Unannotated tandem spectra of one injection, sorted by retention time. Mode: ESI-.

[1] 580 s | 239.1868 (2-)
71.068	5
106.029	5
107.036	5
120.778	1
122.024	6
122.047	1
137.035	100
150.018	3
151.050	8
152.046	56
164.059	3
178.024	3
181.104	1
192.121	3
196.116	32
221.112	4
246.162	1

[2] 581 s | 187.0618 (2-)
58.029	6
65.013	29
65.997	19
66.008	15
68.013	9
76.665	5
77.014	5
81.044	8
82.040	5
91.029	19
92.024	5
105.044	13
106.040	20
107.024	8
118.040	13
119.024	16
121.041	5
121.051	38
122.054	6
125.096	9
130.040	9
132.056	18
133.040	45
133.050	9
134.035	6
142.040	8
144.056	10
145.050	22
146.035	16
146.071	9
147.043	13
147.055	5
157.051	10
159.067	5
160.050	100
187.061	62

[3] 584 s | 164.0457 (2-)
65.013	36
65.997	52
66.008	17
67.029	27
68.013	28
81.045	42
82.040	69
83.024	53
83.043	17
91.029	64
93.008	19
94.028	19
94.039	22
95.024	48
105.044	25
106.040	28
107.024	30
109.039	28
119.024	25
120.055	25
121.039	44
121.049	46
122.034	75
122.044	17
122.054	33
122.071	19
123.019	24
123.055	27
134.035	16
136.050	25
136.931	16
137.035	100
137.045	17
137.055	17
146.035	19
164.045	80

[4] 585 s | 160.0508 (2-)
58.181	4
64.018	2
65.013	13
65.997	10
66.009	7
67.029	3
77.013	3
81.045	6
82.040	5
83.454	3
90.034	2
91.029	24
92.013	4
92.024	8
103.988	3
105.045	6
106.029	3
106.040	20
107.024	4
107.036	2
118.029	7
118.040	9
119.024	15
119.033	2
119.043	4
120.032	8
120.043	11
130.040	6
131.984	9
132.056	8
133.040	55
133.051	100
142.040	3
145.027	3
145.039	3
160.050	37

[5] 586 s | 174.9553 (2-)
54.619	2
54.622	2
65.013	9
65.997	5
66.008	1
67.029	3
68.013	3
81.045	3
82.040	4
91.029	6
92.024	4
93.008	3
95.024	1
102.970	3
105.044	6
106.040	9
107.024	5
109.040	1
118.040	4
118.965	21
120.055	2
121.040	7
122.035	2
130.040	2
130.965	2
132.055	6
133.040	11
133.051	6
134.035	16
135.043	2
145.051	2
146.960	100
147.067	3
148.051	27
157.051	4
174.955	10

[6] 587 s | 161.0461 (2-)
50.002	5
65.013	40
65.997	22
66.008	12
66.033	6
67.029	9
68.013	4
81.044	9
82.040	6
91.029	31
92.013	5
92.024	11
96.055	19
98.023	10
104.024	10
104.985	8
106.040	23
107.024	19
108.055	4
110.072	5
116.985	5
118.040	17
119.024	14
119.060	25
120.019	18
120.056	20
121.027	19
131.035	6
132.980	17
133.039	9
133.051	12
134.035	100
134.054	14
134.071	13
143.035	7
161.046	51

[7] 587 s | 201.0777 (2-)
65.013	43
65.998	10
66.009	16
68.013	11
70.712	8
75.806	10
81.045	13
82.040	30
84.554	10
91.029	20
105.044	16
106.040	35
107.024	11
118.040	10
119.024	20
120.056	14
121.040	16
121.051	16
130.040	20
131.060	13
132.056	51
133.039	32
133.051	27
142.040	13
144.055	13
146.071	16
147.056	35
148.051	16
156.056	14
159.067	31
160.051	33
161.058	18
171.067	17
174.064	100
174.079	32
201.076	71

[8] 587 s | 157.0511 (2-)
52.508	2
52.511	2
58.119	1
59.075	2
59.078	1
62.064	1
65.013	27
66.441	1
68.115	1
70.535	1
75.503	1
76.469	1
81.045	3
83.450	1
88.018	2
89.013	13
90.009	1
91.029	15
92.024	2
105.045	2
106.040	3
115.029	37
115.051	2
115.978	1
116.024	10
130.040	100
152.428	1
157.051	80

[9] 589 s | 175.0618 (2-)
65.013	35
65.997	20
66.009	5
67.029	10
68.013	11
80.049	4
81.045	9
82.040	14
91.029	21
92.013	6
92.024	14
93.008	12
95.024	7
105.045	21
106.040	34
107.024	21
109.040	5
116.024	5
118.040	11
120.056	4
121.040	27
121.049	7
122.035	8
130.040	9
132.056	22
133.040	46
133.051	24
134.035	54
135.043	11
145.051	8
146.961	8
147.067	16
148.051	100
157.051	14
160.038	5
175.062	56

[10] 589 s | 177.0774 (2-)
65.013	34
65.997	15
66.009	8
67.029	17
68.013	17
81.045	32
82.029	9
82.040	52
83.024	14
91.029	16
92.024	16
95.024	12
105.045	10
106.040	42
107.024	11
108.019	9
108.044	8
108.056	42
109.039	30
118.040	17
120.055	13
122.035	9
124.050	14
132.056	16
134.035	16
134.071	20
135.055	31
135.067	20
136.051	28
147.067	15
149.046	9
150.030	15
150.066	100
153.705	6
159.067	8
177.077	75

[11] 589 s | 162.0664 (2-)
65.013	52
65.998	23
67.029	30
68.013	13
79.029	8
81.045	27
82.029	12
82.040	25
91.029	25
92.024	10
93.008	15
93.044	12
94.029	10
95.024	9
96.055	10
105.045	12
106.040	16
107.024	14
108.044	9
109.040	20
117.045	14
118.040	10
119.024	14
119.048	11
119.060	12
120.046	12
120.055	67
121.040	54
121.051	44
132.056	15
134.035	8
135.019	13
135.055	88
135.067	21
136.051	18
162.066	100

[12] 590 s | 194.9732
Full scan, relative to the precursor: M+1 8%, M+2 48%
65.013	2
65.997	1
81.045	2
82.040	5
83.024	2
92.928	1
95.024	1
96.056	1
97.039	1
104.928	1
106.040	100
109.040	3
124.050	2
127.050	2
130.992	3
132.054	2
138.067	1
141.045	2
152.045	2
153.946	3
168.019	1
168.056	6
194.973	37

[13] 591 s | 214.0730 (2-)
65.013	33
65.997	10
66.008	11
82.040	15
83.024	12
84.019	10
91.029	12
105.044	17
106.040	40
109.040	14
118.040	11
119.024	10
120.055	10
130.040	21
132.055	12
133.039	12
133.051	14
134.034	13
141.066	16
144.044	10
144.055	31
145.039	11
145.051	22
146.035	16
148.050	11
157.051	18
159.067	12
160.050	51
171.066	22
172.049	15
172.063	19
173.046	20
173.081	16
187.062	100
187.099	11
214.073	48

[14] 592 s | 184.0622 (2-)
52.508	3
56.953	2
65.013	15
83.113	2
89.013	3
91.029	5
92.024	3
95.639	2
104.249	2
106.040	8
113.034	2
113.059	2
115.029	10
116.024	5
116.927	2
118.040	3
130.040	20
131.035	3
132.055	3
134.039	2
138.066	2
142.039	5
143.035	6
144.043	7
156.055	2
157.051	100
184.063	16
200.578	2

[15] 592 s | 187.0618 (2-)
65.013	28
65.997	13
66.009	12
67.029	5
68.013	7
77.013	7
81.045	6
82.040	5
88.170	5
91.029	19
92.024	6
105.045	9
106.040	18
107.024	9
107.049	5
117.044	7
118.040	16
119.023	15
121.051	38
130.040	13
132.056	18
133.039	41
133.051	12
134.035	5
142.039	11
144.043	5
144.055	11
145.039	7
145.051	18
145.076	5
146.035	19
146.071	10
147.043	8
157.051	6
160.050	100
187.062	57

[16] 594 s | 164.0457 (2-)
65.013	37
65.997	59
66.009	16
67.029	19
68.013	29
81.045	44
82.040	91
83.024	46
83.043	16
91.029	80
93.045	14
94.028	21
94.040	23
95.024	44
96.008	17
96.959	18
105.044	26
106.039	24
107.024	36
109.040	35
119.023	28
120.056	33
121.039	34
121.050	54
122.035	75
122.044	14
122.054	31
122.071	25
123.018	19
123.055	14
134.035	16
136.050	28
136.932	14
137.035	100
137.045	18
164.045	83

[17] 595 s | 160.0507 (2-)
65.013	13
65.997	11
66.009	9
66.017	2
67.029	4
68.013	2
77.013	2
79.029	2
81.045	3
82.028	2
82.040	4
91.029	28
92.013	3
92.024	6
95.024	2
103.988	2
105.045	6
106.040	17
107.024	4
107.043	3
115.029	4
115.989	2
117.044	4
118.029	5
118.040	11
119.024	16
120.032	7
120.043	9
120.051	2
130.040	5
131.983	6
132.055	8
133.040	51
133.051	100
142.040	3
160.050	36

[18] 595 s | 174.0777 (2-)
54.620	4
65.013	25
65.997	5
66.009	10
77.013	4
79.029	4
82.040	14
91.029	12
92.024	5
93.008	3
102.970	3
105.045	15
106.040	21
116.927	3
118.965	23
119.023	4
120.055	5
121.051	4
130.040	4
131.035	5
131.060	3
131.452	3
132.055	29
133.040	17
133.051	17
134.034	6
134.059	23
146.072	4
146.960	100
147.018	5
147.029	4
147.042	4
147.055	18
147.067	38
156.056	5
174.080	5

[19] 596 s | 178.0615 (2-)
65.013	24
65.997	24
66.009	17
67.029	29
68.013	30
81.045	29
82.029	17
82.040	100
83.024	20
91.029	24
93.045	16
94.029	16
95.024	25
97.039	24
105.044	28
106.040	32
107.024	32
108.055	30
109.040	49
110.035	34
118.040	15
119.024	32
121.040	33
123.056	21
124.050	23
133.040	29
134.060	15
135.056	27
135.067	24
136.050	63
137.035	40
148.050	25
151.051	61
151.062	58
160.051	43
178.061	70

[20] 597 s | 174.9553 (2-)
65.013	11
65.997	5
66.008	2
67.029	2
68.013	3
79.029	2
80.050	2
81.045	2
82.040	3
83.024	1
91.029	6
92.024	4
93.008	3
95.024	2
102.970	2
105.045	8
106.040	9
107.024	6
109.040	2
118.040	4
118.965	23
120.055	3
121.040	8
122.035	3
130.039	2
132.055	6
133.040	12
133.051	7
134.035	17
135.042	2
145.051	4
146.960	100
147.066	3
148.051	28
157.051	5
174.956	11

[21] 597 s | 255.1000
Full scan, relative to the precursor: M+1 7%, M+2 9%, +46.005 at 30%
61.999	18
65.013	47
74.941	21
82.040	47
83.024	36
106.040	100
118.040	27
120.055	22
122.035	27
159.066	28
181.781	25
201.077	63
214.072	22
228.089	78
255.097	46

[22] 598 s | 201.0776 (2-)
65.013	37
65.997	16
66.008	27
81.045	11
82.040	25
91.029	33
92.024	11
105.045	14
106.040	23
107.024	13
117.045	10
118.040	17
119.024	11
119.060	8
120.056	16
121.039	19
121.050	9
131.060	14
132.055	41
133.039	27
133.050	14
142.040	13
144.055	16
146.035	10
147.055	36
147.066	13
148.050	14
156.055	14
158.071	11
159.067	28
160.050	34
161.058	12
171.067	15
174.064	100
174.079	29
201.076	76

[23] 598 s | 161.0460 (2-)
57.897	5
65.013	30
65.997	18
66.009	5
66.034	3
67.029	8
68.013	5
77.013	3
81.045	4
82.040	4
91.029	26
92.013	5
92.024	11
93.045	4
96.056	16
98.024	3
104.024	10
104.985	5
106.040	17
107.024	13
109.040	5
110.071	3
118.040	12
119.024	17
119.060	20
120.019	14
120.056	18
121.027	18
131.034	3
132.980	8
133.039	7
133.051	10
134.035	100
134.071	11
143.036	7
161.046	42

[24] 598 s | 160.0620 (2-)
58.183	3
64.018	3
65.013	14
65.997	8
66.008	7
67.029	4
68.013	2
77.013	3
81.044	4
82.039	5
89.013	4
90.034	3
91.029	21
92.024	5
105.044	5
106.040	17
107.024	3
107.043	3
115.029	3
117.044	4
118.028	6
118.040	11
119.024	16
119.060	3
120.031	10
120.043	11
130.040	6
131.983	5
132.056	10
133.039	52
133.051	100
133.076	3
142.039	5
145.027	3
145.038	2
160.063	7

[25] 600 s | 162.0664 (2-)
65.013	42
65.997	21
66.008	13
67.029	23
68.013	12
79.029	12
80.013	7
81.045	27
82.028	8
82.040	28
91.029	33
92.024	7
93.044	11
94.029	11
94.039	8
97.039	7
101.324	7
105.044	11
108.044	7
109.040	15
119.048	12
119.060	14
120.045	8
120.056	60
121.039	54
121.051	50
132.055	21
134.071	13
135.019	12
135.030	16
135.055	80
135.066	20
136.050	17
144.019	6
159.652	7
162.066	100

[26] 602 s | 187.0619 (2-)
58.029	6
65.013	30
65.997	21
66.009	15
67.029	6
68.013	9
81.045	7
91.029	23
92.025	7
105.045	10
106.040	21
107.024	9
116.024	9
117.045	9
118.040	20
119.024	17
119.060	5
121.051	39
125.096	6
130.040	13
132.055	18
133.040	43
133.051	9
134.035	8
142.040	7
144.056	15
145.040	7
145.051	23
146.035	22
146.071	12
147.043	14
157.051	8
160.050	100
160.085	8
169.050	6
187.061	60

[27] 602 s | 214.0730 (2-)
65.013	35
65.997	15
68.013	8
81.045	11
82.040	16
83.024	10
91.029	17
92.024	10
105.045	17
106.040	49
109.039	18
118.039	9
119.024	8
120.056	12
121.051	11
122.035	9
130.040	25
132.055	17
133.040	11
133.051	13
134.035	18
144.055	29
145.051	17
146.035	29
147.042	9
148.050	12
157.051	13
160.051	59
171.066	26
172.049	13
172.063	24
173.046	23
186.079	10
187.061	100
187.098	12
214.074	62

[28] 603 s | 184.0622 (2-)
50.953	1
52.509	2
52.512	2
61.987	3
65.013	15
65.173	2
68.013	2
89.013	2
90.009	3
91.029	4
92.024	2
93.529	2
106.040	7
109.040	2
113.034	2
115.029	9
116.024	7
130.040	22
130.050	3
131.035	3
132.055	4
142.040	7
143.035	5
144.043	11
150.644	2
153.696	2
156.055	3
157.051	100
169.038	2
184.063	17

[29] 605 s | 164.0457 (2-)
65.013	41
65.997	61
66.009	24
67.029	29
68.013	25
81.045	43
82.029	17
82.040	94
83.024	62
83.043	14
91.029	91
93.045	18
94.029	17
94.040	24
95.024	50
105.044	27
106.040	30
107.024	25
109.040	36
119.024	22
120.056	32
121.040	43
121.051	63
122.025	13
122.035	78
122.055	45
122.071	28
123.019	20
123.055	22
134.035	18
136.051	31
136.931	14
137.035	100
137.054	22
146.035	14
164.045	92

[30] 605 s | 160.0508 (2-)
58.178	2
58.181	3
64.018	2
65.013	16
65.997	9
66.008	9
66.034	3
67.029	5
81.044	5
82.040	5
89.013	4
90.034	3
91.029	27
92.013	3
92.024	5
105.044	4
106.028	3
106.040	19
107.024	4
107.043	3
115.989	3
118.029	6
118.040	12
119.024	14
119.034	3
120.032	7
120.043	9
130.040	6
131.983	8
132.056	8
132.980	2
133.039	55
133.051	100
142.040	5
145.027	2
160.050	34

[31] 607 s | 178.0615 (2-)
65.013	19
65.997	32
66.008	27
67.029	24
68.013	31
81.045	24
82.029	17
82.040	100
83.024	18
95.024	21
97.039	25
105.045	25
106.040	30
107.024	28
108.055	20
109.039	53
110.023	18
110.035	27
117.678	14
119.024	34
121.040	22
123.055	25
133.039	22
134.035	14
134.061	13
135.056	20
135.066	20
136.040	15
136.050	62
137.034	26
148.050	28
150.066	13
151.050	59
151.060	63
160.050	22
178.060	66

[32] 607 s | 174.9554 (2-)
65.013	10
65.997	5
66.008	2
67.029	3
68.013	3
79.029	2
81.045	4
82.040	5
91.029	6
92.024	4
93.008	4
95.024	2
102.970	3
105.045	7
106.040	11
107.024	5
109.040	2
116.928	2
118.040	5
118.965	23
120.055	2
121.040	9
122.035	2
130.040	2
130.965	2
132.055	8
133.040	12
133.051	6
134.035	19
135.042	1
145.050	4
146.960	100
147.066	4
148.051	31
157.051	5
174.955	9

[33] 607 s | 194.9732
58.028	2
65.013	2
68.013	1
79.922	1
82.040	6
83.024	3
87.069	1
92.928	2
96.055	1
97.039	2
99.018	1
106.040	100
109.039	2
124.051	2
125.035	2
127.050	1
130.991	4
136.050	2
141.045	3
153.077	2
153.946	4
162.929	1
168.056	8
180.043	2
194.973	35

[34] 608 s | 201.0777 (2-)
65.013	46
65.997	22
66.009	21
81.044	14
82.040	32
91.029	31
92.024	14
105.045	22
106.040	40
117.045	12
118.040	15
119.024	12
121.040	20
121.050	13
130.040	12
132.055	47
133.040	30
133.051	20
142.040	14
144.056	17
146.035	13
146.071	17
147.055	41
147.066	16
148.051	21
156.056	19
158.071	13
159.067	29
160.050	53
161.058	13
171.066	14
174.030	14
174.064	100
174.079	29
183.067	12
201.076	100

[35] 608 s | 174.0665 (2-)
65.013	26
65.997	8
66.009	7
66.034	3
68.013	3
72.823	3
81.044	3
82.040	16
91.029	10
92.024	7
105.045	12
106.029	2
106.040	19
108.056	4
117.679	3
118.965	21
120.055	4
121.040	4
121.050	4
130.040	3
131.035	6
132.056	30
133.039	9
133.051	14
134.059	18
144.056	3
146.035	3
146.071	3
146.960	100
147.018	4
147.030	8
147.055	14
147.066	38
148.050	5
156.055	3
174.065	23

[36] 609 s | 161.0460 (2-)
65.013	34
65.997	17
66.009	6
66.034	4
67.029	10
68.013	8
77.013	4
81.045	5
82.040	5
91.029	29
92.013	5
92.024	12
93.045	4
96.056	16
98.024	7
104.025	12
106.040	18
107.024	12
108.055	4
109.040	5
110.071	8
118.040	16
119.024	17
119.034	6
119.060	23
120.019	16
120.028	4
120.056	18
121.027	18
132.980	11
133.040	6
133.051	12
134.035	100
134.072	12
143.035	4
161.045	41

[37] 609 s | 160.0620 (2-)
58.177	2
58.180	3
65.013	16
65.997	8
66.008	7
67.029	4
68.013	3
81.045	4
82.028	2
82.040	4
91.029	24
92.013	3
92.024	5
103.988	3
105.045	4
106.040	18
107.024	3
107.036	3
107.043	4
115.989	2
117.045	3
118.029	7
118.040	11
119.024	13
119.033	2
120.032	8
120.043	10
130.040	6
131.983	7
132.055	9
133.040	48
133.051	100
142.040	4
145.027	2
145.039	2
160.063	6

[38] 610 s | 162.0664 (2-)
65.013	48
65.997	22
66.009	7
66.034	8
67.029	28
68.013	21
81.045	26
82.029	10
82.040	31
91.029	31
92.024	15
93.008	12
93.045	13
94.029	11
94.040	8
95.024	7
106.040	12
109.040	12
118.040	12
119.024	7
119.048	7
119.061	13
120.019	8
120.055	87
121.040	55
121.051	55
132.055	24
134.035	15
135.019	11
135.030	10
135.056	89
135.067	18
136.051	15
147.042	8
162.066	100
178.256	7

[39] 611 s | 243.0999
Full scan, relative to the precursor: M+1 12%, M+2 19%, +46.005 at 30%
65.013	47
65.997	33
81.044	29
82.040	100
83.024	55
106.040	63
132.055	38
133.040	43
133.050	35
134.035	33
147.066	31
159.066	39
160.050	51
161.045	32
173.046	38
174.080	27
183.018	26
189.077	46
216.090	64
243.101	44

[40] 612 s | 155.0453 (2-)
52.904	11
58.028	16
59.568	12
64.465	14
65.013	32
77.064	11
88.441	13
89.013	26
95.024	19
98.023	16
98.034	13
101.013	46
103.272	11
110.024	16
112.040	14
112.049	16
113.034	15
114.009	14
125.035	12
128.024	100
128.034	21
152.156	14
157.995	14

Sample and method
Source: Homo sapiens
Acquired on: Thermo Q Exactive HF hybrid Orbitrap
Preparation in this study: Stool homogenized in methanol with deuterated SCFA internal standards, derivatized, reversed-phase C18 (BEH, 1.7 um) LC, Q Exactive HF negative mode targeted PRM, quantified against a null-matrix standard curve.
Study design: Targeted LC-MS/MS of short chain fatty acids in stool from children at high risk of peanut allergy. Stool was sampled in infancy and again in mid-childhood, and children were grouped by whether they developed peanut allergy by mid-childhood.
Clinical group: no peanut allergy
Method: reversed phase C18, negative mode, targeted PRM, derivatized SCFA
Material: stool
Time: mid-childhood
Study: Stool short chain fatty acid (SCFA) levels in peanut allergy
